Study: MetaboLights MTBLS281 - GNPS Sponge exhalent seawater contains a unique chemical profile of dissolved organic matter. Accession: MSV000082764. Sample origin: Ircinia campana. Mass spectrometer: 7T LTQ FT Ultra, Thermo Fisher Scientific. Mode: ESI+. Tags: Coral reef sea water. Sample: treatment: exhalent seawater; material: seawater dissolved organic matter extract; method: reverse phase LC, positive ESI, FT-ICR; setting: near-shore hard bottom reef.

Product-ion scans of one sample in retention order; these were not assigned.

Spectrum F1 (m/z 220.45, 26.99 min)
(130.973,6)
(133.898,10)
(136.159,7)
(148.969,7)
(150.065,9)
(152.082,7)
(160.040,7)
(160.965,15)
(162.051,19)
(163.014,17)
(164.053,12)
(165.023,8)
(174.117,11)
(175.061,16)
(176.061,15)
(177.059,25)
(178.103,20)
(178.978,20)
(184.074,10)
(188.135,6)
(190.043,9)
(191.961,25)
(193.024,17)
(201.985,92)
(203.036,100)
(204.047,45)
(205.024,17)
(205.997,6)

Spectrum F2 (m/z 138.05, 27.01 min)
(56.043,9)
(56.893,14)
(80.918,13)
(95.960,100)
(109.937,71)
(110.998,6)
(120.056,31)
(121.062,40)
(123.108,5)

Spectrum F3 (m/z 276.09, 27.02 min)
(174.162,8)
(176.126,11)
(177.085,7)
(186.189,7)
(188.168,7)
(190.155,10)
(192.248,7)
(202.236,8)
(204.138,8)
(204.975,7)
(215.165,9)
(216.248,19)
(217.130,8)
(218.022,12)
(220.138,7)
(230.116,23)
(231.084,12)
(232.186,15)
(233.059,14)
(234.080,12)
(239.955,8)
(244.080,6)
(245.228,9)
(246.988,9)
(247.981,18)
(257.103,22)
(258.123,100)
(259.065,24)

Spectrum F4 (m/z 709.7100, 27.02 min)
(301.007,22)
(343.334,22)
(372.379,23)
(393.221,23)
(397.233,32)
(398.152,21)
(401.222,22)
(403.169,35)
(411.200,38)
(413.420,29)
(454.119,23)
(475.176,25)
(521.097,84)
(550.201,23)
(596.427,19)
(610.062,28)
(629.643,21)
(647.368,39)
(651.028,23)
(651.586,27)
(656.343,19)
(665.384,56)
(666.453,28)
(672.079,27)
(673.430,53)
(679.103,24)
(681.495,28)
(691.447,100)

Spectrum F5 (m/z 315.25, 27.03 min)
(185.035,18)
(241.016,100)
(259.054,12)
(297.108,3)

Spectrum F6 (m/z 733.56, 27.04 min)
(282.006,20)
(383.252,40)
(385.443,21)
(386.298,23)
(404.004,82)
(424.319,22)
(469.432,35)
(477.356,26)
(546.151,50)
(560.225,26)
(569.916,20)
(589.482,42)
(605.288,40)
(615.617,20)
(621.563,28)
(653.280,22)
(655.133,30)
(658.449,27)
(659.148,21)
(660.072,23)
(661.804,42)
(672.279,27)
(674.345,34)
(687.957,28)
(693.468,33)
(697.810,36)
(715.233,100)
(716.384,21)

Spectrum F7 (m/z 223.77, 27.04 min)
(136.130,8)
(137.015,7)
(138.145,7)
(139.105,8)
(140.121,6)
(149.027,13)
(150.085,11)
(152.992,7)
(162.999,20)
(164.046,28)
(164.993,40)
(166.083,6)
(167.119,7)
(168.067,16)
(177.045,19)
(178.122,21)
(179.142,44)
(180.130,10)
(181.040,11)
(182.099,27)
(182.930,41)
(192.221,8)
(195.066,25)
(196.164,23)
(200.838,9)
(205.082,100)
(206.070,87)
(206.995,30)

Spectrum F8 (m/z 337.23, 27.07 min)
(197.037,6)
(251.109,6)
(252.208,6)
(259.222,7)
(262.222,10)
(266.217,6)
(274.133,7)
(275.294,7)
(277.241,18)
(278.173,12)
(279.184,13)
(280.303,8)
(281.036,9)
(291.258,26)
(292.132,8)
(293.193,15)
(294.211,10)
(295.123,7)
(296.234,6)
(301.105,13)
(302.117,7)
(304.986,8)
(306.929,11)
(309.257,17)
(310.138,11)
(318.180,13)
(319.021,100)
(320.189,38)

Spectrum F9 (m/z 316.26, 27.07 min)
(185.077,6)
(186.173,7)
(224.110,2)
(228.952,3)
(241.050,24)
(242.040,100)
(244.112,2)
(256.086,4)
(257.195,2)
(259.961,11)
(270.256,3)
(271.077,5)
(272.199,5)
(273.190,3)
(274.061,3)
(275.284,2)
(288.217,6)
(298.123,21)
(299.170,11)
(301.126,3)

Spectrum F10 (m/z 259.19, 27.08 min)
(146.141,3)
(174.126,2)
(175.064,2)
(176.024,2)
(188.095,2)
(199.179,3)
(200.057,8)
(201.122,3)
(202.257,4)
(202.990,5)
(213.161,4)
(214.111,6)
(215.128,7)
(216.219,6)
(217.187,8)
(229.084,6)
(230.143,5)
(231.191,9)
(232.123,4)
(240.189,8)
(241.025,100)
(242.112,11)
(244.053,3)
(245.050,3)

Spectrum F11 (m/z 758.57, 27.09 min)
(262.155,25)
(354.342,25)
(377.399,33)
(380.209,23)
(391.006,19)
(411.188,30)
(413.065,16)
(413.890,19)
(430.089,16)
(456.385,16)
(481.493,16)
(497.068,30)
(498.915,35)
(501.329,26)
(564.001,15)
(568.409,18)
(639.456,38)
(640.328,18)
(643.062,25)
(644.354,18)
(679.100,16)
(698.372,25)
(712.336,28)
(722.049,43)
(731.576,18)
(739.885,25)
(740.522,100)
(741.334,20)

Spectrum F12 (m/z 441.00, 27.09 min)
(231.237,6)
(294.190,8)
(295.147,17)
(315.204,11)
(351.195,8)
(352.284,6)
(367.379,8)
(368.137,7)
(369.218,19)
(372.113,7)
(378.207,14)
(380.134,11)
(381.185,8)
(382.120,11)
(383.077,10)
(384.124,6)
(395.203,15)
(396.133,31)
(397.204,34)
(399.160,7)
(404.114,7)
(405.111,18)
(409.129,9)
(412.316,11)
(413.138,16)
(422.326,81)
(423.228,100)
(424.076,13)

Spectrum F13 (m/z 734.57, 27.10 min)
(308.356,12)
(330.176,15)
(342.140,11)
(384.145,22)
(388.273,12)
(401.165,16)
(408.182,12)
(410.987,14)
(428.332,19)
(453.079,11)
(491.059,12)
(504.606,16)
(546.380,12)
(601.980,14)
(604.938,24)
(614.419,21)
(646.562,27)
(650.941,29)
(652.282,12)
(660.586,12)
(690.334,16)
(697.821,29)
(698.354,21)
(700.559,23)
(706.190,20)
(716.320,100)
(719.350,12)
(720.114,22)

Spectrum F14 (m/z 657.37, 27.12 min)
(266.912,11)
(287.274,14)
(341.279,18)
(359.106,19)
(428.305,12)
(459.219,19)
(471.397,15)
(482.395,19)
(496.747,23)
(502.239,17)
(504.264,10)
(511.741,11)
(573.637,10)
(577.458,17)
(589.316,20)
(593.729,14)
(599.372,11)
(602.323,20)
(611.167,22)
(613.336,30)
(614.291,15)
(618.832,10)
(621.544,14)
(625.232,10)
(634.354,11)
(638.570,29)
(639.342,100)
(640.358,13)

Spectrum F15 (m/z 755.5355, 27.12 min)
(347.022,14)
(350.925,14)
(367.284,15)
(399.166,13)
(415.338,12)
(417.166,14)
(487.067,13)
(515.210,30)
(543.253,21)
(572.585,17)
(581.336,12)
(593.263,20)
(613.741,15)
(615.672,21)
(617.091,12)
(622.423,13)
(637.517,19)
(679.490,13)
(693.396,15)
(695.439,38)
(696.522,100)
(709.155,12)
(709.749,13)
(711.315,18)
(719.938,12)
(737.062,31)
(738.053,22)
(739.024,14)

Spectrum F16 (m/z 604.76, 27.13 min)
(279.315,10)
(301.280,9)
(338.036,11)
(388.356,16)
(391.440,8)
(416.097,13)
(427.393,11)
(431.209,11)
(443.211,10)
(459.390,26)
(465.837,8)
(476.520,9)
(477.413,39)
(501.143,11)
(522.072,30)
(524.257,13)
(525.425,9)
(534.401,9)
(537.281,13)
(545.389,27)
(546.254,13)
(560.147,51)
(561.377,30)
(562.559,10)
(567.637,13)
(576.015,18)
(586.499,72)
(587.308,100)

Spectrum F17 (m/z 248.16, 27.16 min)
(147.129,7)
(159.094,5)
(163.936,6)
(174.101,7)
(176.100,8)
(177.012,6)
(178.119,9)
(188.045,11)
(189.134,25)
(190.062,16)
(191.027,6)
(191.969,11)
(202.047,15)
(203.241,17)
(204.104,29)
(205.203,14)
(206.188,20)
(206.853,8)
(212.103,8)
(217.261,7)
(218.232,6)
(218.940,7)
(220.156,27)
(229.172,5)
(230.134,100)
(230.936,32)
(232.169,10)
(233.135,10)

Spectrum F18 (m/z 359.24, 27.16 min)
(190.133,6)
(270.983,5)
(272.130,6)
(277.206,7)
(278.970,8)
(288.262,9)
(295.153,7)
(297.097,6)
(299.193,9)
(300.158,10)
(301.040,6)
(302.111,10)
(302.937,8)
(313.220,25)
(314.269,11)
(315.152,21)
(316.313,18)
(317.169,6)
(318.016,6)
(323.276,6)
(327.070,7)
(329.243,9)
(331.127,21)
(332.300,13)
(340.215,10)
(341.169,100)
(342.187,53)
(344.053,6)

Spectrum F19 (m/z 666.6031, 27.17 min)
(297.935,12)
(332.395,10)
(357.827,18)
(377.132,32)
(413.329,10)
(424.282,10)
(441.334,11)
(446.053,24)
(490.528,13)
(507.276,11)
(529.222,14)
(531.171,13)
(539.365,28)
(563.650,22)
(566.336,12)
(570.266,15)
(597.050,11)
(602.216,14)
(606.082,13)
(606.890,10)
(609.304,18)
(610.239,10)
(621.315,30)
(623.215,18)
(631.207,29)
(643.115,17)
(648.341,90)
(649.270,100)

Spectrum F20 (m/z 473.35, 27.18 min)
(236.158,3)
(255.962,3)
(297.215,5)
(301.174,3)
(371.291,3)
(384.358,3)
(385.290,3)
(398.129,3)
(399.234,4)
(400.236,4)
(401.043,4)
(411.095,8)
(412.250,4)
(413.239,100)
(414.084,5)
(415.147,10)
(416.419,5)
(427.260,10)
(428.201,7)
(429.249,10)
(430.237,9)
(431.236,89)
(431.870,3)
(437.242,7)
(444.173,4)
(454.174,13)
(455.187,56)
(456.201,16)

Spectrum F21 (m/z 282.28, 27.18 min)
(110.925,4)
(120.976,4)
(123.106,5)
(133.966,5)
(135.025,6)
(142.120,5)
(149.043,8)
(156.013,4)
(163.136,5)
(167.191,4)
(170.139,5)
(184.069,5)
(198.009,4)
(211.126,6)
(212.185,5)
(222.147,5)
(223.010,4)
(224.025,4)
(226.067,6)
(236.124,6)
(238.068,5)
(240.135,7)
(241.129,4)
(247.157,97)
(254.112,10)
(264.201,37)
(265.209,100)
(267.087,6)

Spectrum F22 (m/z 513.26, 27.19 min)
(241.131,13)
(274.998,7)
(295.180,61)
(301.218,7)
(361.326,6)
(369.303,7)
(397.287,9)
(425.239,11)
(439.083,8)
(440.336,8)
(441.185,100)
(442.287,7)
(451.207,10)
(452.441,11)
(453.438,9)
(454.122,7)
(455.325,13)
(468.320,7)
(469.343,24)
(471.295,14)
(477.337,6)
(481.273,9)
(483.256,7)
(485.230,10)
(486.182,10)
(494.478,31)
(495.229,80)
(496.245,17)

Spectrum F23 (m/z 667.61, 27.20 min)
(362.253,13)
(404.204,8)
(408.269,8)
(433.532,9)
(504.240,10)
(521.485,10)
(525.296,13)
(527.321,9)
(573.454,12)
(585.234,10)
(592.152,12)
(603.290,12)
(605.263,8)
(606.573,13)
(609.438,11)
(610.074,14)
(620.946,12)
(623.296,13)
(624.249,16)
(625.274,9)
(626.375,9)
(631.500,11)
(634.668,8)
(639.079,18)
(639.909,11)
(649.308,100)
(650.156,31)
(651.368,10)

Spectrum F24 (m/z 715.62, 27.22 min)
(203.059,9)
(315.205,12)
(386.905,10)
(429.081,9)
(431.963,11)
(448.236,9)
(469.025,17)
(514.101,12)
(519.252,11)
(550.093,14)
(569.273,21)
(575.918,9)
(587.566,10)
(595.425,36)
(601.261,11)
(603.671,11)
(610.421,10)
(613.015,9)
(613.533,19)
(616.998,14)
(634.506,10)
(655.666,12)
(657.522,30)
(659.453,13)
(671.188,36)
(687.202,28)
(697.264,100)
(699.298,13)

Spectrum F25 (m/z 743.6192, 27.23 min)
(324.067,11)
(359.035,13)
(373.977,14)
(383.406,19)
(415.215,11)
(425.091,17)
(489.460,11)
(550.138,13)
(569.481,16)
(586.743,11)
(595.372,22)
(641.634,13)
(655.325,24)
(662.308,11)
(671.286,27)
(684.264,17)
(697.414,19)
(699.291,23)
(700.787,14)
(702.273,11)
(706.345,22)
(707.682,23)
(715.205,17)
(716.681,13)
(725.399,100)
(726.293,24)
(727.777,14)
(734.246,11)

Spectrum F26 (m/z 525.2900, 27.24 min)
(351.977,12)
(357.159,14)
(363.250,14)
(383.916,14)
(414.105,13)
(425.305,20)
(429.119,12)
(438.351,15)
(441.102,17)
(463.219,39)
(464.715,26)
(467.240,11)
(469.245,16)
(479.244,31)
(480.465,12)
(481.285,51)
(482.223,24)
(483.073,24)
(486.699,16)
(489.202,36)
(490.384,18)
(493.427,12)
(496.089,11)
(497.256,12)
(498.329,21)
(506.337,19)
(507.264,100)
(508.123,36)

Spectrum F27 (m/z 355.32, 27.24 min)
(128.868,2)
(295.179,9)
(296.128,8)
(299.143,3)
(311.169,3)
(313.216,100)
(314.239,89)
(319.309,3)
(320.102,2)
(327.193,4)
(331.101,23)
(332.077,20)
(337.139,16)
(338.161,9)

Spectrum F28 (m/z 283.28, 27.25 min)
(95.092,4)
(108.876,4)
(123.028,4)
(135.113,4)
(136.035,4)
(149.173,7)
(153.162,3)
(156.169,5)
(163.167,6)
(178.212,4)
(210.250,3)
(213.120,7)
(223.084,7)
(223.963,5)
(225.046,8)
(225.980,4)
(227.193,5)
(237.235,6)
(238.037,6)
(239.121,6)
(240.980,5)
(247.182,29)
(248.233,73)
(255.090,16)
(256.216,7)
(265.198,67)
(266.181,100)
(267.048,5)

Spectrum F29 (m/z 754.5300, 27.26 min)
(273.246,3)
(314.963,3)
(377.435,3)
(424.010,3)
(466.251,4)
(471.310,3)
(472.200,3)
(490.878,3)
(505.216,4)
(538.919,3)
(542.476,5)
(560.152,5)
(571.408,21)
(593.729,3)
(594.304,3)
(626.459,4)
(659.812,3)
(693.456,8)
(694.220,3)
(695.295,100)
(695.861,8)
(710.347,4)
(718.952,8)
(726.061,3)
(735.835,5)
(736.732,6)
(737.370,4)
(745.890,4)

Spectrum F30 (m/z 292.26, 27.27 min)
(178.169,3)
(202.136,6)
(204.130,10)
(208.033,3)
(217.007,3)
(217.982,3)
(219.129,100)
(220.185,3)
(222.038,3)
(224.246,3)
(228.195,3)
(232.040,12)
(233.087,8)
(234.189,4)
(236.132,4)
(246.140,16)
(247.210,10)
(248.156,10)
(249.169,6)
(250.187,10)
(251.100,4)
(256.000,4)
(260.217,3)
(264.190,19)
(265.116,7)
(274.126,57)
(275.068,25)
(278.019,3)

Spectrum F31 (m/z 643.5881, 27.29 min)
(224.208,16)
(344.116,15)
(357.166,10)
(397.088,12)
(417.143,15)
(421.358,11)
(423.226,14)
(461.445,11)
(484.231,16)
(507.372,16)
(515.166,15)
(517.138,11)
(527.118,11)
(543.551,20)
(564.218,10)
(569.430,10)
(575.579,12)
(585.133,25)
(597.082,52)
(599.440,13)
(601.820,21)
(607.111,13)
(611.531,11)
(615.210,21)
(615.734,10)
(616.340,20)
(625.270,77)
(626.165,100)

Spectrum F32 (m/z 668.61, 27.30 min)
(242.191,21)
(320.171,12)
(327.112,22)
(361.217,13)
(369.234,21)
(394.174,12)
(434.103,15)
(464.207,13)
(489.345,14)
(497.548,20)
(518.563,16)
(519.154,17)
(540.231,13)
(540.895,20)
(553.078,20)
(582.265,19)
(587.348,12)
(593.541,18)
(602.226,12)
(607.273,15)
(609.248,14)
(623.347,15)
(624.284,41)
(625.383,26)
(633.589,18)
(640.359,13)
(650.202,100)
(651.235,44)

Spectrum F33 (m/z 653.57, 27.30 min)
(201.136,17)
(215.010,15)
(273.201,18)
(317.282,15)
(331.185,17)
(341.209,23)
(383.268,48)
(389.358,33)
(466.195,16)
(479.255,21)
(487.079,36)
(491.251,15)
(493.253,24)
(507.047,16)
(525.139,18)
(543.113,17)
(551.426,15)
(563.325,24)
(573.135,26)
(581.460,19)
(594.295,20)
(597.024,16)
(609.420,47)
(626.055,29)
(631.895,15)
(634.184,19)
(635.249,100)
(636.279,35)

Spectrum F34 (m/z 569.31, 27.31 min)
(313.363,14)
(366.025,6)
(369.290,25)
(391.367,7)
(404.003,10)
(440.391,9)
(445.228,8)
(456.386,10)
(459.180,11)
(487.314,7)
(489.244,8)
(498.543,7)
(507.364,8)
(509.514,9)
(510.257,13)
(524.413,9)
(525.347,24)
(526.286,8)
(528.178,14)
(532.922,11)
(533.566,7)
(534.437,7)
(538.305,6)
(541.495,8)
(550.244,24)
(551.237,100)
(552.089,35)
(553.569,7)

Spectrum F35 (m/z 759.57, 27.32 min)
(249.278,21)
(339.372,21)
(345.256,19)
(422.690,33)
(425.105,25)
(427.827,18)
(455.270,22)
(463.153,18)
(487.199,23)
(495.256,31)
(559.040,51)
(583.132,20)
(590.287,37)
(613.478,27)
(631.286,90)
(631.800,28)
(639.380,25)
(640.477,19)
(666.443,21)
(677.374,26)
(679.544,37)
(696.378,20)
(700.537,26)
(701.174,27)
(715.473,45)
(722.874,22)
(724.095,19)
(741.320,100)

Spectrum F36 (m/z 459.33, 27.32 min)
(304.234,9)
(315.269,10)
(329.009,8)
(332.058,8)
(347.167,8)
(362.393,8)
(373.311,11)
(384.223,8)
(385.857,7)
(388.341,14)
(398.232,8)
(399.290,19)
(400.248,10)
(401.154,13)
(413.194,44)
(414.139,19)
(415.129,25)
(415.945,8)
(416.484,8)
(417.249,14)
(418.198,14)
(423.112,13)
(424.119,15)
(428.112,7)
(431.276,27)
(432.374,9)
(441.109,100)
(442.157,38)

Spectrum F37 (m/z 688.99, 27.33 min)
(330.131,11)
(334.897,21)
(358.096,13)
(385.335,20)
(401.192,12)
(422.222,17)
(468.225,11)
(487.322,11)
(533.549,12)
(551.363,14)
(561.302,34)
(561.824,12)
(574.105,12)
(591.455,10)
(599.146,12)
(609.570,34)
(628.613,11)
(629.224,18)
(632.377,11)
(634.399,17)
(644.330,23)
(645.195,20)
(652.297,23)
(653.578,17)
(660.333,17)
(661.552,12)
(670.215,51)
(671.268,100)

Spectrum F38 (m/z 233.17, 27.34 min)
(120.135,4)
(149.068,5)
(150.144,5)
(151.083,4)
(160.095,8)
(161.133,4)
(162.116,7)
(163.085,4)
(165.125,4)
(173.992,15)
(175.003,15)
(177.077,14)
(187.151,11)
(188.144,16)
(189.151,17)
(190.013,29)
(191.058,24)
(191.992,13)
(197.003,5)
(202.108,8)
(203.081,16)
(204.131,14)
(205.111,45)
(206.172,4)
(215.085,100)
(216.044,40)
(218.009,20)
(224.079,5)

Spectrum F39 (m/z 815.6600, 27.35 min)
(262.834,15)
(301.120,22)
(371.292,18)
(386.849,22)
(407.248,13)
(419.247,20)
(448.930,19)
(467.567,26)
(507.345,13)
(515.123,16)
(521.305,13)
(555.095,19)
(563.379,12)
(571.435,20)
(605.174,13)
(673.209,32)
(683.390,16)
(687.576,19)
(715.480,23)
(717.558,20)
(733.186,29)
(754.008,20)
(757.510,100)
(773.261,38)
(773.920,24)
(777.180,14)
(779.507,13)
(797.109,39)

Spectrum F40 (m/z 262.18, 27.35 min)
(138.062,3)
(163.097,4)
(164.101,4)
(174.092,4)
(175.030,4)
(176.057,7)
(188.138,8)
(188.995,6)
(190.127,3)
(192.059,6)
(200.985,3)
(202.087,14)
(202.957,6)
(204.087,6)
(206.148,11)
(216.122,12)
(217.144,10)
(218.132,11)
(219.103,14)
(220.147,13)
(220.985,4)
(226.091,3)
(232.032,8)
(233.141,7)
(234.140,19)
(244.093,100)
(245.101,24)
(247.129,6)

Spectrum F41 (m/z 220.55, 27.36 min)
(114.085,6)
(121.976,6)
(138.119,6)
(149.168,7)
(150.064,13)
(151.104,8)
(152.110,9)
(160.990,14)
(162.104,7)
(163.111,14)
(164.183,14)
(165.921,6)
(174.187,7)
(175.118,15)
(176.028,22)
(177.087,19)
(178.036,37)
(179.125,28)
(180.000,11)
(190.109,10)
(191.113,9)
(192.072,30)
(193.068,11)
(202.034,100)
(203.030,98)
(204.129,29)
(205.198,10)
(206.095,6)

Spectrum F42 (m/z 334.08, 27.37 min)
(188.080,7)
(272.059,10)
(274.115,9)
(275.215,14)
(287.170,9)
(288.091,33)
(289.070,24)
(290.089,20)
(298.289,7)
(302.158,10)
(305.240,15)
(306.246,29)
(315.227,39)
(316.103,100)
(317.186,24)
(319.187,7)

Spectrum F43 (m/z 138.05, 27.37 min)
(68.903,11)
(70.043,4)
(82.005,6)
(94.927,17)
(95.960,65)
(109.067,21)
(110.090,100)
(110.943,26)
(117.133,38)
(119.947,36)
(121.109,63)

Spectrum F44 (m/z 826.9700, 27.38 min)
(329.089,32)
(341.068,54)
(343.202,53)
(393.319,42)
(411.003,43)
(430.181,43)
(433.264,39)
(447.073,41)
(451.422,36)
(528.529,47)
(542.435,40)
(554.657,51)
(579.098,37)
(595.475,76)
(604.241,75)
(637.210,95)
(646.225,34)
(665.225,64)
(671.165,100)
(681.224,55)
(705.323,56)
(706.153,41)
(780.359,38)
(785.332,43)
(799.196,41)
(807.915,55)
(808.578,51)
(809.485,91)

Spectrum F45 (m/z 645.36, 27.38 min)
(280.151,23)
(297.038,12)
(326.954,12)
(330.173,12)
(333.112,22)
(355.194,14)
(364.169,26)
(368.981,17)
(371.270,11)
(457.040,12)
(470.658,13)
(516.163,22)
(517.375,19)
(526.376,11)
(527.161,25)
(565.460,14)
(585.236,39)
(586.556,18)
(599.204,31)
(600.499,15)
(601.295,62)
(603.414,22)
(609.471,41)
(617.441,33)
(618.283,18)
(626.305,27)
(627.267,100)
(628.111,18)

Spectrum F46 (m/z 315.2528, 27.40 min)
(185.046,15)
(241.040,100)
(254.941,2)
(256.085,3)
(259.030,10)
(269.199,3)
(270.128,3)
(272.083,2)
(287.141,3)
(297.203,16)
(298.230,5)

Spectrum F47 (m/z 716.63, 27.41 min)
(319.391,26)
(321.242,21)
(336.126,22)
(340.205,37)
(349.259,54)
(382.195,23)
(463.514,27)
(497.993,29)
(508.995,25)
(544.479,22)
(557.409,34)
(587.385,41)
(588.646,71)
(589.285,33)
(607.385,42)
(626.397,27)
(627.567,38)
(634.977,25)
(642.293,48)
(647.994,29)
(654.230,23)
(658.440,54)
(662.474,25)
(672.414,100)
(681.088,32)
(698.010,65)
(698.609,74)
(699.458,89)

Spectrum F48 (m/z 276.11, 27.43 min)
(176.074,5)
(188.091,9)
(189.110,6)
(190.087,6)
(202.111,9)
(203.094,7)
(204.110,7)
(206.208,6)
(214.232,5)
(216.126,18)
(217.049,10)
(218.124,11)
(220.227,6)
(230.172,24)
(231.123,13)
(232.105,14)
(233.284,7)
(234.185,9)
(240.180,6)
(244.146,8)
(245.243,10)
(246.118,7)
(247.266,8)
(248.166,21)
(257.148,20)
(258.079,100)
(259.089,19)
(261.211,8)

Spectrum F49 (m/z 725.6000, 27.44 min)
(349.090,12)
(419.195,9)
(431.132,60)
(439.412,12)
(445.284,26)
(449.226,12)
(455.351,8)
(471.474,9)
(497.406,12)
(501.479,10)
(533.478,15)
(579.138,20)
(597.320,12)
(605.566,9)
(626.289,21)
(637.745,9)
(645.435,14)
(657.505,9)
(661.048,9)
(665.324,10)
(667.305,12)
(679.227,8)
(680.213,13)
(683.279,13)
(687.796,9)
(689.188,9)
(707.148,100)
(717.366,9)

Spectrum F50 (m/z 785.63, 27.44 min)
(263.172,14)
(317.254,13)
(345.268,20)
(395.212,26)
(402.074,15)
(409.025,24)
(441.476,13)
(530.089,14)
(534.333,13)
(551.309,19)
(561.273,25)
(599.124,14)
(639.587,17)
(648.466,13)
(653.054,14)
(665.092,21)
(682.959,59)
(684.480,18)
(712.851,31)
(723.500,17)
(725.623,28)
(727.365,23)
(739.328,40)
(740.821,16)
(741.430,17)
(743.312,40)
(750.167,13)
(767.425,100)

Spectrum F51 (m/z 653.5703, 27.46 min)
(214.972,21)
(308.037,23)
(321.350,28)
(325.889,22)
(328.348,18)
(334.355,46)
(373.245,19)
(377.212,31)
(383.289,21)
(389.841,27)
(412.317,28)
(493.212,21)
(498.528,19)
(509.396,25)
(521.482,18)
(526.335,26)
(527.138,83)
(553.416,20)
(574.329,21)
(591.403,19)
(608.344,19)
(609.108,32)
(610.055,87)
(611.265,45)
(618.409,71)
(619.403,23)
(636.332,67)
(637.085,100)
